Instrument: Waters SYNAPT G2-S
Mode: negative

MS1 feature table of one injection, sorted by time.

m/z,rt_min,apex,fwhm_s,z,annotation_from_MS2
545.059,2.78,1.1e4,13,-,
214.108,2.78,7.8e3,17,-,
292.122,2.78,7.3e3,17,-,
214.965,2.78,4.6e3,22,-,
336.858,2.78,4.2e3,63,-,
165.056,2.84,9.2e4,13,-,
187.007,2.84,9.0e4,12,1,
153.019,2.84,6.5e4,34,1,C7H5O4-
147.045,2.84,4.2e4,17,-,
273.007,2.84,3.2e4,17,-,
285.005,2.84,2.2e4,17,-,
403.196,2.84,1.8e4,20,-,
320.117,2.84,1.5e4,25,-,
375.166,2.84,1.2e4,20,-,
193.051,2.84,1.1e4,17,-,
171.102,2.84,9.1e3,17,-,
521.130,2.84,7.0e3,17,1,
107.050,2.84,7.0e3,24,-,
253.018,2.84,6.1e3,20,-,
499.148,2.84,6.1e3,20,-,
523.146,2.84,3.0e3,25,-,
456.808,2.84,2.9e3,61,-,
465.104,2.84,2.5e3,29,-,
218.905,2.84,2.2e3,83,-,
478.790,2.84,2.2e3,49,-,
373.150,2.84,2.2e3,24,-,
330.841,2.84,2.0e3,49,-,
349.151,2.92,3.0e5,12,-,
217.108,2.92,1.4e5,17,-,C10H17O5-
242.140,2.92,1.0e5,16,1,
222.077,2.92,2.5e4,12,-,
371.133,2.92,2.3e4,12,-,
334.133,2.92,1.4e4,16,-,
240.124,2.92,1.2e4,16,-,
332.117,2.92,1.2e4,16,-,
491.081,2.92,8.0e3,24,-,
306.139,2.92,6.5e3,12,-,
403.161,2.92,6.2e3,16,-,
525.035,2.92,5.3e3,41,1,
287.150,2.92,3.6e3,16,-,
